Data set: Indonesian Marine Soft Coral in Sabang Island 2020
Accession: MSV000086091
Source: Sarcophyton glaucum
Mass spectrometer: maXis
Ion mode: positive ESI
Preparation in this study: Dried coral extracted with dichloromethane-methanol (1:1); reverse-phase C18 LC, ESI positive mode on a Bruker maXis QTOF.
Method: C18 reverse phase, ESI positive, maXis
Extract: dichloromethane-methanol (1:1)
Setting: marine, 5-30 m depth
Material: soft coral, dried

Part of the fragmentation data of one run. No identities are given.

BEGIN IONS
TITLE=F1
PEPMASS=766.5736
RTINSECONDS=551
184.054 999
321.305 385
625.519 171
361.266 153
322.308 98
626.522 76
146.960 57
185.057 52
766.572 51
707.501 49
406.301 42
308.319 32
339.281 32
764.555 29
362.269 28
124.974 21
127.125 21
END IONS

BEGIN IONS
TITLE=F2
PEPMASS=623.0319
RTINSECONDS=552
623.032 999
540.004 806
477.985 319
325.204 299
558.015 262
393.964 193
475.989 190
455.982 170
413.970 120
331.944 111
541.007 105
415.967 103
351.952 82
207.158 68
289.932 67
165.143 65
326.207 61
457.980 53
85.000 49
478.982 41
373.958 39
559.019 36
END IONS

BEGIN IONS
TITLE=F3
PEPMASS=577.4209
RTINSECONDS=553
325.203 999
577.422 622
326.208 255
107.059 229
575.408 130
159.096 71
173.111 70
267.197 60
145.079 50
147.094 48
119.061 46
211.129 45
133.078 43
275.183 43
227.164 43
545.380 42
327.211 42
171.096 41
307.193 41
105.043 39
135.093 38
238.127 38
END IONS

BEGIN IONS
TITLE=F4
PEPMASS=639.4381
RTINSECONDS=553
500.480 999
518.490 890
353.200 798
262.240 618
639.437 375
280.251 225
354.204 210
501.482 115
519.491 107
339.184 78
263.243 64
625.508 48
95.058 36
334.301 34
341.202 34
256.250 32
355.180 31
355.209 28
637.431 27
385.227 27
245.210 26
147.095 25
END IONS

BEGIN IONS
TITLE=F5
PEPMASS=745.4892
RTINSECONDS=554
184.055 999
745.489 412
497.306 85
185.058 62
489.241 36
124.975 23
498.310 21
END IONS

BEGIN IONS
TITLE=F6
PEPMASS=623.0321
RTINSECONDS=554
623.032 999
540.004 825
477.985 272
558.016 251
455.984 179
475.990 167
393.963 166
413.971 131
415.967 123
325.203 113
541.006 88
331.943 81
457.980 61
207.157 54
289.932 48
351.950 46
189.146 40
395.961 39
165.144 38
84.999 38
END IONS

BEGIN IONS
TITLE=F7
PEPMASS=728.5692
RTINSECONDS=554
276.256 999
313.263 395
530.492 268
277.259 217
259.229 192
272.245 191
184.054 176
548.500 152
368.308 145
531.495 112
294.268 105
710.560 87
532.505 87
309.231 86
314.265 81
547.472 59
549.503 58
338.296 57
726.588 53
147.095 51
247.228 46
518.490 44
END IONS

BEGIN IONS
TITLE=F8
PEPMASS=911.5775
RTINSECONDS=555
911.576 999
659.364 60
660.368 19
655.333 17
749.519 10
184.053 10
313.263 9
656.342 7
314.268 7
909.584 7
746.498 6
661.366 6
745.488 6
END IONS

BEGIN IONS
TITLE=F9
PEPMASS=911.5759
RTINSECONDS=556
911.576 999
659.363 64
660.369 26
655.332 23
749.520 11
656.337 11
184.054 10
313.262 9
497.308 6
661.373 5
END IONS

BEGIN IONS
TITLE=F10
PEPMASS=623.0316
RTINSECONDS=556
623.032 999
540.004 871
477.986 329
558.016 244
393.963 191
475.989 160
455.985 155
415.969 117
413.972 112
541.008 102
331.943 82
351.952 57
207.157 49
289.932 46
353.947 37
290.915 36
END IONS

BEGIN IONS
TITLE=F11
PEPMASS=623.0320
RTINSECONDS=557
623.032 999
540.004 797
558.015 288
477.986 288
475.989 175
393.963 165
455.983 147
415.967 121
413.970 117
331.945 102
541.005 95
351.953 57
289.932 50
457.979 48
478.983 41
391.968 37
END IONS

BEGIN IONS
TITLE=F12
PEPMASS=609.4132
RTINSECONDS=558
297.195 999
609.412 876
84.999 743
195.156 315
177.145 233
606.406 212
353.163 192
144.080 190
239.223 152
298.198 142
257.235 135
355.179 132
607.411 112
356.271 80
95.058 74
121.077 73
111.090 66
357.195 55
354.168 52
97.073 52
135.092 51
275.244 47
END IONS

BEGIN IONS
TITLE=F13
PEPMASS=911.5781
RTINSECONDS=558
911.578 999
471.231 348
415.170 323
184.055 242
527.297 234
774.549 172
581.234 125
259.158 93
207.983 91
909.575 79
909.652 79
563.226 74
387.172 73
655.322 73
339.185 65
675.344 63
908.745 61
104.082 60
775.550 56
639.278 56
518.347 56
619.289 54
END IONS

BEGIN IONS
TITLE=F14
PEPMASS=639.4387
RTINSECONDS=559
353.200 999
639.438 408
354.203 228
500.479 159
518.489 143
262.240 107
339.184 97
280.252 40
355.207 26
501.484 23
END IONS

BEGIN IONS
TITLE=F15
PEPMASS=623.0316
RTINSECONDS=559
623.032 999
540.004 759
477.984 289
558.016 242
393.963 165
475.990 152
455.983 141
413.971 113
415.966 109
331.944 81
541.005 78
351.950 58
289.931 50
457.979 45
373.956 37
END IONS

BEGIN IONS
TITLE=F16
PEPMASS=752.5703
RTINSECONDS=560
280.251 999
257.212 803
554.492 706
274.240 510
572.502 408
555.495 317
275.226 312
376.313 286
281.255 221
179.160 220
394.324 204
258.217 185
95.058 179
81.040 175
573.505 174
536.481 165
292.251 155
109.075 122
123.093 121
145.079 118
245.212 114
263.224 112
END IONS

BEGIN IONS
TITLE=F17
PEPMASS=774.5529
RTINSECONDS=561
774.552 999
184.054 39
612.497 18
346.263 15
771.509 8
613.498 7
771.574 5
347.265 5
END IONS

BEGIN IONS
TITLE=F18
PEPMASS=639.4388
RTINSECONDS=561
353.200 999
500.480 478
518.490 458
639.440 327
354.204 308
262.240 287
339.183 147
280.252 109
637.425 79
501.483 78
519.495 60
323.188 57
355.184 42
341.198 36
337.169 34
297.194 29
357.195 28
340.190 27
625.507 24
95.058 23
245.211 23
107.059 22
END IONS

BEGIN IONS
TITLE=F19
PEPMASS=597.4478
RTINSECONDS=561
597.448 999
341.200 254
595.445 247
342.204 66
339.184 44
257.138 29
343.212 18
308.201 17
509.359 16
215.123 16
340.188 14
551.409 12
495.339 11
313.189 10
309.205 9
579.437 9
381.229 8
594.424 7
523.373 7
325.208 7
225.058 7
283.166 7
END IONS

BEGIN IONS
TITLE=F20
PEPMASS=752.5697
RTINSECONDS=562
280.251 999
257.212 847
554.492 586
274.240 534
572.503 352
179.161 276
275.227 260
81.040 253
376.312 241
555.496 234
394.325 220
281.255 210
361.265 203
536.479 196
184.054 192
258.216 180
292.253 179
95.058 178
613.556 168
145.078 148
109.075 129
131.062 128
END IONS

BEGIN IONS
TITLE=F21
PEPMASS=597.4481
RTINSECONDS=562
597.448 999
595.449 163
341.200 125
342.203 27
339.184 25
495.343 13
313.190 10
343.214 9
594.420 7
191.086 6
381.235 6
145.079 6
END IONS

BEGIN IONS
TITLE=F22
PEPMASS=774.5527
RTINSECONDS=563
774.554 999
184.054 303
771.558 56
772.527 40
772.630 26
500.480 24
731.507 22
518.493 22
163.987 22
185.059 21
346.264 21
612.502 17
633.524 15
733.517 14
124.976 12
104.080 12
120.942 11
635.541 11
770.561 10
262.242 10
133.081 9
428.369 9
END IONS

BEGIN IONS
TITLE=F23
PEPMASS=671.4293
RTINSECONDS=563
341.200 999
370.203 489
327.183 413
371.213 379
342.202 271
669.478 229
369.196 221
283.157 212
669.586 211
668.581 195
530.526 146
264.255 128
311.185 125
387.206 123
548.538 113
275.112 107
339.182 98
355.177 98
372.214 95
261.097 88
189.070 75
531.533 73
END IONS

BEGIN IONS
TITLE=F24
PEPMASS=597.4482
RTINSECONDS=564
597.448 999
595.449 436
341.200 194
339.185 72
342.202 34
343.214 33
495.343 25
481.330 23
594.417 23
147.094 21
159.096 19
287.146 17
313.187 17
496.340 15
119.061 15
340.186 13
107.059 13
135.094 12
133.078 12
343.178 12
488.298 12
580.437 12
END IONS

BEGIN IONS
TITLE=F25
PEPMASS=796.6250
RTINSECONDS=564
184.054 999
104.080 74
185.058 61
796.623 51
132.078 32
794.609 32
124.975 24
END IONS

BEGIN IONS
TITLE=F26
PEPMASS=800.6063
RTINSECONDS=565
800.607 999
184.055 517
104.080 208
132.079 84
185.058 69
797.628 31
797.520 27
124.976 17
178.087 16
798.532 16
798.628 14
86.068 13
497.396 11
END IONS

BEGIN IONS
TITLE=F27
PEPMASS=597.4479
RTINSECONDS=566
597.448 999
595.435 254
339.185 139
341.199 101
340.188 43
343.215 27
594.422 26
133.078 17
107.059 17
342.204 15
121.076 13
467.310 12
343.176 12
159.096 12
173.114 11
283.186 10
119.062 9
481.325 9
253.181 8
579.436 8
199.129 8
287.151 7
END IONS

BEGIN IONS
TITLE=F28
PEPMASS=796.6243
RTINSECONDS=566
184.054 999
185.058 68
104.080 65
796.622 54
794.609 29
132.079 23
END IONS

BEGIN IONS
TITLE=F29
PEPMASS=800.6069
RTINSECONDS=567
800.606 999
184.055 595
104.080 240
132.079 97
185.058 74
797.625 36
798.526 23
797.523 21
178.088 21
124.975 19
798.634 17
283.007 15
86.068 15
472.357 15
END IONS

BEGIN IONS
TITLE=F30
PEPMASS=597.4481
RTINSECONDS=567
597.448 999
595.433 210
339.184 96
341.199 85
594.426 43
467.308 28
343.214 26
342.204 25
340.185 20
159.095 17
381.229 15
145.081 15
339.148 15
121.077 12
85.000 11
468.311 10
579.442 9
308.204 9
309.207 9
147.093 9
345.189 8
343.182 8
END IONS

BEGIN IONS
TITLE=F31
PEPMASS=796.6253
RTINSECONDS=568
184.054 999
185.058 68
104.080 61
796.626 44
132.078 30
794.608 26
END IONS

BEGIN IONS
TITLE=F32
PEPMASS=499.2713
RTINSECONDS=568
497.393 999
499.269 595
181.030 503
109.039 175
95.057 86
253.089 82
131.064 81
179.126 64
153.030 61
255.110 55
497.276 55
177.073 53
183.042 53
203.158 53
219.049 53
161.072 50
99.018 49
137.036 44
170.089 44
245.129 44
END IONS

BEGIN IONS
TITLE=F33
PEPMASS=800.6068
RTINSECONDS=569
800.607 999
184.055 640
104.080 219
132.078 91
185.058 84
797.627 40
798.628 20
283.008 16
178.088 15
472.361 14
124.976 14
186.060 14
END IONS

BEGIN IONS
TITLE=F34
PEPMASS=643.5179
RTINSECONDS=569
518.491 999
500.480 946
262.239 668
641.441 492
519.493 379
501.482 330
280.251 298
520.503 272
640.443 245
502.495 219
264.255 180
354.203 162
353.200 147
263.243 142
339.184 128
341.200 115
323.186 103
640.950 82
521.514 72
355.180 71
357.196 67
503.499 66
END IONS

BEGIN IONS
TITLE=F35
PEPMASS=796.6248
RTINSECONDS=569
184.054 999
185.058 73
104.080 63
796.626 54
132.078 23
END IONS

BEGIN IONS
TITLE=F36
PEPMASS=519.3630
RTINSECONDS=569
517.383 999
519.363 620
407.235 169
237.133 138
408.239 56
500.475 34
93.042 28
501.481 25
309.097 24
147.095 23
295.098 22
417.289 21
END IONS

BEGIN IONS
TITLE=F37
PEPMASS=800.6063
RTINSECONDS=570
800.607 999
184.055 669
104.080 218
132.079 85
185.058 72
797.628 46
86.068 23
186.060 23
178.088 23
798.631 20
124.977 16
283.006 16
105.084 15
797.528 14
END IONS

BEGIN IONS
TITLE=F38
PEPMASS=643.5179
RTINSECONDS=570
518.491 999
500.479 971
641.444 687
262.240 644
519.493 436
501.483 398
520.505 365
280.251 295
640.443 269
502.494 258
264.256 240
354.204 225
353.200 172
355.215 171
341.199 114
263.241 113
339.185 105
503.495 84
357.197 74
281.254 66
285.170 65
640.944 61
END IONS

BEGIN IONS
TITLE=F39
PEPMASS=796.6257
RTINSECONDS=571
184.055 999
185.058 67
796.625 64
104.080 55
132.079 26
794.608 23
END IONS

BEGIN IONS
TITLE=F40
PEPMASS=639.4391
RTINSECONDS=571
353.200 999
639.439 955
518.491 786
500.480 747
262.239 538
354.203 277
355.216 225
280.253 201
637.443 175
341.199 115
355.183 110
519.490 98
357.197 95
501.478 75
339.184 70
337.170 64
385.191 63
636.517 54
147.096 54
285.173 52
297.194 51
636.452 51
END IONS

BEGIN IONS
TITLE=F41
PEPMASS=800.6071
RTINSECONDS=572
800.607 999
184.055 678
104.080 207
185.057 90
132.078 88
797.630 40
86.067 30
798.635 22
178.089 18
124.975 18
186.059 15
283.007 15
END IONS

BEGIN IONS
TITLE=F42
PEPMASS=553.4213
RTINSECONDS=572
325.204 999
553.421 497
550.627 244
326.207 238
107.059 172
551.629 113
267.199 67
133.078 56
147.093 53
145.079 48
121.076 44
159.096 44
105.043 43
551.403 41
119.061 37
211.131 35
173.113 34
285.210 34
197.114 33
131.061 32
109.074 30
225.148 30
END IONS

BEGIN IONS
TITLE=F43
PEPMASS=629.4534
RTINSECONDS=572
325.204 999
629.454 536
627.444 276
326.207 195
327.218 157
107.059 131
341.198 100
626.531 96
626.432 77
267.197 72
159.096 64
147.096 52
173.112 48
121.076 47
145.077 41
133.077 40
328.222 38
211.131 37
105.045 30
135.094 30
183.097 29
227.164 28
END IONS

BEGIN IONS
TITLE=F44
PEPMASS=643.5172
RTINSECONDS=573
518.490 999
500.480 903
262.240 629
640.443 559
641.454 528
520.504 399
501.482 391
519.492 343
502.494 339
280.252 320
264.256 288
337.168 276
355.181 162
354.204 151
353.201 150
503.499 120
339.183 119
263.245 106
521.511 106
341.199 81
356.185 69
357.196 67
END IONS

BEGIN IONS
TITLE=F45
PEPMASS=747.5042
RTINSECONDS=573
747.504 999
184.054 925
497.305 187
491.258 79
185.057 71
744.592 50
498.309 44
745.597 31
603.533 25
313.263 23
492.263 23
124.975 20
END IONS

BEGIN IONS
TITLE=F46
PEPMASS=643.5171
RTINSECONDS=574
500.480 999
518.490 908
641.440 593
262.240 588
520.505 546
502.494 535
640.443 492
519.494 393
264.256 388
280.251 341
501.482 316
355.180 254
339.185 203
354.203 201
353.201 185
521.508 140
263.242 131
337.167 130
503.498 125
341.198 90
357.193 86
95.058 77
END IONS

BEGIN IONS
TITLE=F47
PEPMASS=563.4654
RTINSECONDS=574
313.263 999
314.267 232
149.110 204
215.162 201
233.176 185
135.093 160
307.217 147
561.441 138
282.268 119
310.301 109
121.075 93
159.096 87
445.323 80
145.079 77
173.112 65
431.347 64
234.178 61
93.042 52
377.293 51
275.244 49
95.059 47
147.093 47
END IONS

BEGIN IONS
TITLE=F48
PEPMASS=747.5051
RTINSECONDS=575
184.055 999
747.505 353
185.058 69
744.592 68
497.306 64
745.596 43
491.259 31
353.295 29
603.538 25
498.308 21
END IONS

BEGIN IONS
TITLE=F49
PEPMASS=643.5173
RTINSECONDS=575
500.480 999
518.489 952
520.505 797
502.495 754
262.240 718
264.255 564
280.251 490
339.183 474
519.494 446
501.482 410
641.455 338
503.497 200
263.242 164
356.186 141
521.506 139
640.456 123
340.188 114
355.178 101
265.257 99
341.203 99
357.192 93
323.188 84
END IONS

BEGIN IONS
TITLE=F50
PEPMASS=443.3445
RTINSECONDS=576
443.344 999
139.053 290
165.071 134
161.113 80
159.100 77
417.376 76
179.049 71
381.195 70
97.073 69
135.096 67
441.308 65
261.218 58
193.064 56
184.055 56
145.080 52
325.202 49
357.273 49
441.204 49
279.113 49
123.016 48
137.035 46
80.918 43
END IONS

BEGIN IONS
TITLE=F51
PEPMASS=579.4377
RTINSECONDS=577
325.204 999
579.435 820
107.059 280
577.427 255
326.207 243
159.095 125
145.079 113
293.196 95
119.060 91
135.093 90
211.131 83
121.077 81
171.097 77
133.077 74
267.197 68
147.095 64
185.116 61
285.211 57
363.160 57
149.111 55
81.039 52
187.132 52
END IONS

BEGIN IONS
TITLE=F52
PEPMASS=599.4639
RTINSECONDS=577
599.464 999
597.445 283
596.438 104
341.200 79
343.215 25
267.198 18
159.095 14
145.080 14
147.097 13
133.078 11
173.114 11
185.114 10
579.440 10
121.079 10
163.053 10
81.041 10
342.200 10
107.058 10
105.042 9
285.204 9
169.082 9
439.278 8
END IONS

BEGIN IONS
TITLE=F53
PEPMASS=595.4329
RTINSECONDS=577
595.433 999
593.417 983
341.197 251
337.168 126
339.186 94
592.673 75
121.078 51
593.681 51
340.187 44
343.213 41
592.419 39
355.179 34
581.450 32
177.071 32
145.079 29
342.202 29
173.114 26
338.168 26
498.279 25
159.094 25
267.201 21
147.097 21
END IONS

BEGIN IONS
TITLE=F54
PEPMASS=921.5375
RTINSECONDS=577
625.221 999
643.232 419
627.220 369
626.225 345
645.229 176
644.232 172
628.225 120
921.536 116
903.522 94
904.529 82
642.223 68
646.234 68
593.191 66
905.530 49
583.216 47
919.657 31
565.197 28
629.227 27
918.594 27
595.195 22
919.576 20
594.190 20
END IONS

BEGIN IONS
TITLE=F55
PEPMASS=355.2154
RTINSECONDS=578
355.215 999
177.073 71
353.166 67
88.050 53
311.349 53
184.871 52
353.348 48
135.055 48
102.062 45
163.053 40
107.060 38
181.063 38
295.103 38
END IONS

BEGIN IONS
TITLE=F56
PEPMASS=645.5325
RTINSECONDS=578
643.435 999
520.505 887
502.494 857
264.255 685
518.490 573
500.481 551
280.252 410
262.239 396
521.510 329
503.498 292
501.482 214
519.494 206
265.256 121
642.461 117
281.255 93
263.243 75
256.250 68
339.182 64
283.156 56
522.515 56
135.094 53
83.057 48
END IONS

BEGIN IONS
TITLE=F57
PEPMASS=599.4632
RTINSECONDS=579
599.462 999
597.447 488
596.439 146
341.200 100
343.214 54
342.205 33
340.191 31
227.163 26
107.059 23
344.217 23
159.096 22
173.113 21
581.453 19
147.095 19
311.188 19
267.198 19
145.078 18
299.192 17
143.059 16
245.139 15
175.093 15
345.234 15
END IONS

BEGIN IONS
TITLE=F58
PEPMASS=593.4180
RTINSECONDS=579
593.417 999
339.184 218
591.440 164
337.168 151
341.196 123
355.176 73
340.184 61
590.462 55
133.077 44
157.078 42
161.075 36
590.403 35
227.164 35
105.045 33
161.110 32
199.131 32
265.180 31
135.094 30
149.074 30
338.167 29
121.074 26
107.059 26
END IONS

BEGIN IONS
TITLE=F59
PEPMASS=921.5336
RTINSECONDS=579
625.221 999
626.224 409
643.231 333
627.220 330
645.228 157
644.232 150
628.221 136
921.540 123
903.525 98
642.219 89
904.529 74
646.234 58
593.195 48
583.214 48
905.529 45
565.196 38
919.604 33
305.971 31
629.219 29
595.194 25
584.205 25
594.201 24
END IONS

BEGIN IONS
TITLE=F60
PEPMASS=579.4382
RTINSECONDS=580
579.438 999
325.204 669
577.430 429
576.431 345
107.059 183
326.208 149
323.185 137
293.197 91
327.218 77
171.097 64
145.078 62
477.349 61
159.096 59
267.194 54
119.061 52
531.431 51
163.093 51
133.080 50
161.114 48
324.198 44
147.090 40
197.114 38
END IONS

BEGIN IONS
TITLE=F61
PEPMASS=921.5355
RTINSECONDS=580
625.222 999
626.224 407
643.232 388
627.222 359
644.233 166
645.230 163
628.221 116
921.539 103
903.523 89
642.223 83
904.528 70
593.193 58
646.232 52
905.524 47
583.208 47
565.199 35
919.606 30
595.199 30
305.970 29
584.216 21
647.233 21
629.227 20
END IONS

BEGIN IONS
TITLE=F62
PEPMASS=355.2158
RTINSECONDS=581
355.215 999
353.175 98
265.129 55
230.127 52
91.026 51
156.118 49
123.099 47
295.147 45
251.081 42
END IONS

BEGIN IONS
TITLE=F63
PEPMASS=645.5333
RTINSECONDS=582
520.506 999
502.495 861
264.256 808
356.187 382
521.510 356
503.499 333
280.251 329
500.479 291
518.491 288
262.240 216
265.259 168
519.496 126
501.483 124
643.444 112
357.191 88
281.253 79
504.506 71
193.103 70
522.513 69
339.183 60
642.466 55
121.076 49
END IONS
